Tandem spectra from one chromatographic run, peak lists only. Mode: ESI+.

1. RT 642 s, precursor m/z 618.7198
618.7221 100
409.2502 11
438.2699 9
467.2913 9
380.2297 8
447.2754 8
351.2116 7
389.2371 7
496.3093 7
117.0850 6

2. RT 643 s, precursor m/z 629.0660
629.0658 100
628.7313 93
629.4001 64
628.0594 6
628.3937 6

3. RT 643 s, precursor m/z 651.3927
629.0660 100
628.7314 87
629.4017 68
337.0892 63
629.7338 27
338.0931 13
630.0673 10
628.0577 4
628.3948 4
630.4024 3

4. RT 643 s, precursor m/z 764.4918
764.4910 100
745.1426 7
744.8107 7
745.4837 5
226.9417 4
745.8129 2
467.2896 1
216.9133 1
218.9103 1
525.3270 1

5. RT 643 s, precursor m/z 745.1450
745.1457 100
226.9403 3
265.9498 3
741.4692 2
409.2482 2
741.9699 2
158.9577 1
496.3100 1
629.0739 1
380.2302 1

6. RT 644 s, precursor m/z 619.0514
619.0502 100
409.2489 18
389.2321 18
438.2707 18
467.2881 17
447.2717 16
380.2289 14
438.7719 13
496.3080 11
117.0852 11

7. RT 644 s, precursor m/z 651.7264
629.0652 100
628.7307 93
337.0893 71
629.4000 66
629.7341 32
338.0927 15
630.0679 10
628.0575 4
628.3902 4
630.4029 3

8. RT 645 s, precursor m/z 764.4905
764.4909 100
744.8097 5
745.1456 5
745.4764 4
226.9407 4
745.8125 2
496.3062 1
525.3276 1
216.9115 1
438.2640 1

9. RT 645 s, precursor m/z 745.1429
745.1442 100
226.9413 3
741.9728 3
265.9493 3
741.4791 2
742.4720 1
129.9796 1
438.2633 1
628.7310 1
629.0500 1

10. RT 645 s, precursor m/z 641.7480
621.3862 100
447.2719 90
389.2324 79
505.3107 76
563.3487 71
117.0849 40
622.3943 29
175.1239 29
448.2755 28
564.3513 25

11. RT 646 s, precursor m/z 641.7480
621.3872 100
389.2314 93
447.2714 78
563.3497 71
505.3073 64
622.3909 40
331.1942 35
638.3951 34
438.2655 31
117.0864 30

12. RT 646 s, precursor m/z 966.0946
931.5997 100
932.1017 88
932.6039 50
933.1055 23
933.6055 9
226.9410 2
934.1045 2
932.4616 1
931.0958 1
931.8395 1

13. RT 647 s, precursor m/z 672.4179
628.7302 100
629.0651 95
672.4188 63
629.4007 58
629.7345 29
226.9402 25
265.9479 16
648.4091 15
648.0742 14
647.4050 11

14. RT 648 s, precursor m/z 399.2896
399.2896 100
129.9814 11
337.0932 4
397.2785 2
90.9714 2

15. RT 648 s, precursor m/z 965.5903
932.1025 100
931.6004 92
932.6035 60
933.1054 28
933.6029 8
226.9404 5
961.6291 4
934.1064 3
962.1133 2
420.8665 2

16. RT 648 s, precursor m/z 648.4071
628.7310 100
629.0657 91
337.0889 59
629.4009 46
648.4120 43
629.7338 20
338.0933 7
630.0677 6
646.7355 2
226.9410 1

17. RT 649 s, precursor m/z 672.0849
629.0648 100
628.7299 90
672.0819 87
629.3994 62
648.0788 57
648.4094 42
648.7490 33
647.7397 32
647.4107 26
629.7364 25

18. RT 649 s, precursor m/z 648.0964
648.0981 100
628.7507 91
629.0853 87
337.0996 78
629.4196 47
629.7531 15
338.1042 10
630.0882 4
226.9477 2
630.4265 1

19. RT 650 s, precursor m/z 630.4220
628.7512 100
630.4218 2

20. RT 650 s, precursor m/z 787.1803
764.5143 100
764.1813 83
764.8504 68
765.1865 36
765.5200 18
226.9483 8
765.8578 6
744.8329 3
766.1926 2
768.0045 2

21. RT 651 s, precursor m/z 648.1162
648.1166 100
337.1098 33
628.7704 31
629.1044 25
629.4381 17
629.7718 6
338.1139 5
630.1048 2
226.9547 1
628.4318 1

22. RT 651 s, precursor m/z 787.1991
764.5380 100
764.2025 82
764.8723 71
765.2061 42
765.5428 16
226.9547 8
765.8708 6
158.9653 3
764.2922 2
783.8828 2

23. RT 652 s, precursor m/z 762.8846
226.9556 100
216.9276 55
525.3591 53
496.8388 44
496.3361 44
467.3163 43
438.2968 39
409.2747 39
745.1857 37
380.2521 33

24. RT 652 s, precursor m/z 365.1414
365.1421 100
90.9781 60
158.9665 49
226.9547 17
243.1034 6
105.0358 3
161.0199 3

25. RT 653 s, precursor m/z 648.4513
648.4515 100
337.1102 17
628.7685 8
629.1055 7
629.4393 4
338.1136 2
629.7712 1
226.9556 1
447.2983 1
467.3148 1

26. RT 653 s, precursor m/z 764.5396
764.5381 100
226.9552 1
744.8529 1
737.5142 1
467.3154 1
496.3331 1
409.2737 1
438.2987 1
380.2495 1
216.9266 1

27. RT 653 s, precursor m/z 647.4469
647.4457 100
337.1101 49
629.1037 19
628.7698 15
629.4377 6
338.1125 6
621.4239 3
447.2997 3
389.2537 2
505.3413 2

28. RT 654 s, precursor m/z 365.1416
365.1430 100
90.9782 73
158.9664 42
226.9550 24
243.1026 8
363.2125 5
161.0174 3

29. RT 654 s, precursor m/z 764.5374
764.5383 100
226.9554 1
496.3358 1
525.3597 1
467.3175 1
438.2914 1
745.1902 1
389.2557 1
525.8592 1
216.9247 1

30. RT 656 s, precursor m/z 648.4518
648.4520 100
337.1105 5
338.1139 1
629.1042 1
628.7705 1

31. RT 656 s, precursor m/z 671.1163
648.4531 100
648.1176 94
648.7869 69
649.1210 28
649.4556 10
647.7816 9
647.4441 8
649.7887 3
226.9564 3
265.9674 2

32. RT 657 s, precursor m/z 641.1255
638.1019 100
638.4379 97
638.7705 61
639.1070 25
639.4387 11
438.2951 11
467.3168 9
389.2554 9
447.2975 8
409.2741 8

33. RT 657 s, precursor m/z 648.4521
648.4520 100
337.1097 3

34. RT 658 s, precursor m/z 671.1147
648.4526 100
648.1178 93
648.7867 67
649.1216 32
649.4561 10
647.4455 5
647.7816 5
649.7884 3
265.9670 2
226.9550 1

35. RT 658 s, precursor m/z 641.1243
638.4355 100
638.1012 89
638.7723 69
639.1062 21
639.4362 15
438.2965 14
409.2724 13
380.2518 13
389.2577 13
447.2990 12

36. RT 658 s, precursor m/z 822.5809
822.5815 100
764.5381 2
764.8729 2
764.2106 2
226.9557 2
496.3396 1
409.2690 1
554.3770 1
525.3630 1
765.1973 1

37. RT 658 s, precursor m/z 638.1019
638.1019 100
226.9552 61
158.9677 33
409.2745 21
438.2968 17
496.3373 14
389.2570 13
90.9779 13
447.2980 13
351.2316 12

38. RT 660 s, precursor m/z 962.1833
960.6798 100
962.1842 20
960.1697 2
959.6725 2
960.5026 1

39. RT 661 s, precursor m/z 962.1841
960.6788 100
962.1848 21
960.1609 1

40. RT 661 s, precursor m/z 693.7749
648.1166 100
648.4514 99
648.7850 68
691.4712 49
691.8063 44
649.1222 34
692.1403 32
226.9549 23
216.9253 14
649.4589 11

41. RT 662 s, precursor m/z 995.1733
960.6808 100
961.1814 94
961.6826 56
962.1851 23
962.6862 8
226.9563 4
963.1852 3
960.4595 2
962.0663 2
960.1831 2

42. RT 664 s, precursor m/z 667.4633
648.1168 100
648.4512 92
648.7860 49
667.4629 29
649.1202 20
649.4551 5
226.9542 2
664.4797 2
158.9654 2
649.7875 1

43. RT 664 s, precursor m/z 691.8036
648.1168 100
648.4510 91
648.7863 59
691.8062 43
667.4626 34
667.8002 27
226.9551 25
649.1160 23
668.1350 21
667.1293 20

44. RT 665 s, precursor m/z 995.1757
960.6758 100
961.1822 94
961.6826 52
962.1815 30
962.6862 10
226.9542 7
963.1850 4
960.5280 2
362.9288 2
447.9130 2

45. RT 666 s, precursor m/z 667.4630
648.1163 100
648.4518 93
667.4632 79
648.7858 59
649.1188 20
649.4568 5
226.9545 3
665.5722 2
158.9659 2
664.4698 2

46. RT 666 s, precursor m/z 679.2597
365.1402 100
337.1090 51
366.1443 24
648.4559 13
338.1141 12
648.1185 11
648.7826 9
657.4476 7
226.9543 6
658.1182 4

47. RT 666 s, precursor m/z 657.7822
657.7828 100
621.4250 11
563.3812 11
447.2952 11
389.2552 10
505.3405 8
438.2927 6
117.0924 5
409.2723 5
496.3439 5

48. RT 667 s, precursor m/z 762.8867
226.9545 100
216.9266 45
554.3791 39
438.2908 34
525.3604 33
496.3361 32
352.9032 31
467.3159 29
648.4500 28
409.2764 25

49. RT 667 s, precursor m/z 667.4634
667.4636 100
648.1166 43
648.4510 43
648.7852 25
649.1198 9
649.4553 3
664.4808 2
226.9533 1
665.5761 1
649.7871 1

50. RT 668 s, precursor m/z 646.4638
337.1093 100
643.1018 18
438.2941 17
409.2716 16
643.4389 15
467.3137 15
389.2565 13
447.2999 13
563.3817 12
505.3443 11

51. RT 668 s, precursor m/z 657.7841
657.7829 100
389.2572 8
505.3425 7
621.4263 7
447.3011 7
563.3835 6
467.3160 5
117.0932 5
642.1202 4
642.4487 4

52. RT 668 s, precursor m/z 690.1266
667.7992 100
667.4640 89
668.1315 64
668.4700 29
666.7924 28
648.1143 25
667.1260 23
648.4494 20
648.7853 18
226.9554 18

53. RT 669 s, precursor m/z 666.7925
666.7917 100
648.1175 66
648.4510 61
648.7852 27
649.1216 10
663.4726 7
226.9558 4
664.4714 4
649.4532 3
389.2528 3

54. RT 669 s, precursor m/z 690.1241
667.7997 100
667.4641 77
668.1329 73
668.4702 35
667.1270 20
666.7929 18
648.4518 14
226.9554 12
668.8035 12
648.1187 11

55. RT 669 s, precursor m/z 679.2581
365.1416 100
337.1093 41
366.1445 23
338.1133 10
657.7811 8
657.4483 7
226.9550 6
648.1168 5
389.2563 5
658.1173 4

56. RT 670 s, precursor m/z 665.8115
648.1156 100
648.4512 68
663.4714 32
648.7837 24
226.9552 21
158.9659 12
409.2753 12
621.4248 12
467.3188 9
447.2943 8

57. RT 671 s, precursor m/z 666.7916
666.7913 100
648.1154 22
648.4507 22
648.7847 12
663.4707 5
226.9559 5
447.2975 4
649.1207 3
664.4825 3
438.2962 3

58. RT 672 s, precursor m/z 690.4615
667.4634 100
667.7988 99
668.1325 69
668.4673 32
666.7925 14
668.8012 13
667.1268 9
226.9550 5
669.1371 4
648.4547 3

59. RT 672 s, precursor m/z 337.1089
337.1087 100
335.1872 14
132.9897 4

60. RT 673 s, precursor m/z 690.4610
667.7968 100
667.4632 97
668.1320 67
668.4663 31
668.8021 15
666.7915 8
667.1238 7
669.1353 4
226.9555 4
648.1174 2

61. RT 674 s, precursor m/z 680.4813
365.1409 100
337.1096 51
366.1439 22
447.2980 11
389.2553 10
621.4220 8
338.1120 8
438.2944 8
680.4756 8
505.3403 7

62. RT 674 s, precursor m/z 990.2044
990.2006 100
988.6890 3
226.9531 2
961.1746 1
960.6716 1
961.6794 1
158.9677 1
621.4165 1
362.9312 1
988.2382 1

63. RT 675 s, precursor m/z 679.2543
365.1405 100
337.1085 50
366.1431 24
621.4242 14
563.3856 13
447.2988 13
338.1121 12
505.3414 12
389.2561 12
467.3184 8

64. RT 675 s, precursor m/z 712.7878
667.7977 100
667.4642 92
668.1303 60
711.1530 40
710.8187 34
668.4654 30
668.8031 15
710.4763 9
226.9544 9
710.1476 8

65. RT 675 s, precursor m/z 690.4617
667.7987 100
667.4642 96
668.1338 68
668.4682 32
668.8015 13
669.1373 3
666.7906 3
667.1282 2
226.9542 2
667.6930 2

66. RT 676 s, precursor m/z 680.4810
365.1413 100
337.1092 43
366.1450 18
447.2984 14
389.2561 14
621.4269 13
505.3405 12
563.3826 11
680.4751 10
338.1110 8

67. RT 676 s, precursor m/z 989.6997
989.7009 100
226.9547 3
362.9358 1
430.9178 1
186.1255 1
679.4714 1
563.3823 1
795.5596 1

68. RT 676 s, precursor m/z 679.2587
365.1404 100
337.1098 42
366.1435 24
621.4241 18
447.2969 17
505.3386 17
563.3817 17
389.2569 15
409.2712 13
117.0929 12

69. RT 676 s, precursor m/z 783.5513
783.5491 100
764.5385 72
764.2006 64
764.8704 46
765.2040 20
226.9539 9
765.5362 8
667.7976 5
265.9633 4
765.8808 3

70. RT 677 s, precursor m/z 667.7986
667.7980 100
667.4633 91
668.1326 67
667.1258 2
666.7927 2
667.6609 1

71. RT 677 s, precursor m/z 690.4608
667.7984 100
667.4640 92
668.1329 70
668.4673 34
668.8022 12
669.1356 4
686.8092 2
687.1443 2
687.4793 2
226.9550 2

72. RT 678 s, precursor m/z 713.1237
667.4645 100
667.7991 99
668.1318 64
711.1534 39
710.8214 36
668.4678 29
711.4859 28
668.8040 13
710.4852 5
226.9561 4

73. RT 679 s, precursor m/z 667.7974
667.7971 100
667.4626 91
668.1317 69
667.1241 1
666.7903 1

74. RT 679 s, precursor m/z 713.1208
667.7993 100
667.4634 96
668.1318 67
711.1539 41
710.8166 34
668.4661 33
711.4882 27
668.8010 10
686.8091 8
687.1434 8

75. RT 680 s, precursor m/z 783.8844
783.8828 100
764.5348 26
764.2025 23
764.8712 15
765.2034 9
226.9555 4
765.5446 4
667.4632 3
667.8002 3
668.1324 2

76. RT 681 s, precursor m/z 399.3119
399.3121 100
129.9885 12
397.3310 3
337.1062 2
90.9780 2
163.0791 2
397.2994 2
265.9625 2

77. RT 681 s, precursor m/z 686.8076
667.4627 100
667.7972 97
668.1310 56
668.4667 23
686.8094 20
668.7998 7
226.9548 1
669.1359 1

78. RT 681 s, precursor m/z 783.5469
783.5474 100
764.5331 23
764.2014 17
764.8705 14
226.9539 6
765.2019 6
667.4597 3
667.7957 3
765.5366 2
780.2874 2

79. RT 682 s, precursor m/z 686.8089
667.7972 100
667.4630 99
668.1311 56
686.8084 29
668.4664 26
668.7992 7
669.1339 2

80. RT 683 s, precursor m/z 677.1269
365.1396 100
677.1268 89
337.1074 49
366.1437 20
505.3413 18
447.2958 17
226.9535 16
389.2539 15
563.3809 15
621.4243 15

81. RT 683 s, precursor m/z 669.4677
667.7964 100
667.4619 87

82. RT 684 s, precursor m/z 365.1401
365.1397 100
90.9776 65
158.9668 43
226.9548 14
243.1058 4
163.0790 3

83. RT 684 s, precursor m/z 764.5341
764.5345 100
226.9544 6
158.9657 2
216.9233 2
667.4633 2
668.1381 1
362.9313 1
762.5377 1
354.8942 1
447.2939 1

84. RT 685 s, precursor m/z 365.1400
365.1397 100
90.9773 62
158.9668 44
226.9548 15
243.1009 8
161.0204 5
349.2028 3

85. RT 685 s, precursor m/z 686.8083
686.8092 100
667.4624 63
667.7967 57
668.1318 35
668.4678 14
668.8008 4
669.1378 1
667.3444 1
667.8887 1
226.9536 1

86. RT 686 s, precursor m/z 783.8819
783.8834 100
764.5358 5
764.1981 4
764.8688 4
226.9543 2
765.2078 1
782.2847 1
780.5303 1
265.9660 1
380.2511 1

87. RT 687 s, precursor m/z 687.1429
687.1442 100
667.4630 32
667.7962 31
668.1309 17
668.4665 7
668.7977 2
685.4348 1
669.1341 1
467.3149 1
667.6336 1

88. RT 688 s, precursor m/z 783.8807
783.8822 100
764.5342 4
764.1984 3
226.9554 2
764.8714 2
765.2054 1
780.5526 1
782.3000 1
265.9629 1
438.2894 1

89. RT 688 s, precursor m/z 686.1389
686.1372 100
667.7966 78
667.4626 75
668.1316 42
668.4650 15
668.8013 5
438.2893 3
679.4708 2
447.2940 2
683.4155 2

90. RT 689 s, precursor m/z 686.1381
686.1369 100
667.7953 61
667.4606 61
668.1302 32
668.4655 10
668.8003 3
226.9530 3
467.3141 3
438.2915 3
621.4208 3

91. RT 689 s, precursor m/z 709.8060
687.1424 100
686.8082 90
687.4771 71
687.8132 30
365.1386 16
686.1377 15
686.4706 13
688.1470 12
667.4584 9
667.7950 8

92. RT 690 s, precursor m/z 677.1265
677.1280 100
365.1391 94
337.1081 44
366.1429 23
265.9668 14
226.9534 11
447.2976 10
409.2726 8
158.9662 8
438.2929 8

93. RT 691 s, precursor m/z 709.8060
687.1432 100
686.8086 90
687.4777 63
687.8116 33
688.1472 14
365.1400 11
686.1334 7
686.4691 7
707.4987 5
688.4819 3

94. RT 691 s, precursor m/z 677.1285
365.1387 100
677.1281 85
337.1081 54
366.1420 20
226.9533 13
265.9654 11
438.2884 10
389.2538 8
338.1106 8
409.2698 8

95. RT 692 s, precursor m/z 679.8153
365.1397 100
677.1268 48
337.1080 47
676.7933 44
677.4601 34
366.1414 24
677.7978 17
409.2718 13
338.1122 10
447.2953 9

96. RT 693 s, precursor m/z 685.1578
667.4589 100
667.7967 99
389.2542 63
409.2695 61
679.4661 61
467.3158 56
380.2499 50
438.2912 48
447.2992 46
563.3785 46

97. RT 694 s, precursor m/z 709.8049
687.1422 100
686.8084 91
687.4774 67
687.8120 34
688.1459 13
365.1384 6
688.4811 4
707.4977 2
686.1393 2
686.4791 2

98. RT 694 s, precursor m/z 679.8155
365.1397 100
337.1069 44
677.1262 32
676.7934 26
677.4622 26
366.1421 20
438.2917 13
496.3348 12
447.2964 11
467.3132 10

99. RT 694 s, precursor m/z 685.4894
667.4623 100
667.7968 70
621.4249 60
467.3118 53
447.2950 52
679.4619 52
438.2914 49
380.2493 47
496.3344 42
389.2557 41

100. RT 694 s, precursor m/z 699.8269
226.9533 100
679.4680 27
696.4745 26
447.2956 23
158.9655 23
621.4224 20
505.3371 20
389.2545 17
563.3813 17
467.3110 13

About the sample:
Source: Homo sapiens
MS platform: impact
Method: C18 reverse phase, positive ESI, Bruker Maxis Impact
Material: feces
Clinical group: type 1 diabetes
Extract: methanol-water (1:1)
Data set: SEED Grants - - Fecal
Tags: GNPS, SEED Grants, Metabolomics, Fecal
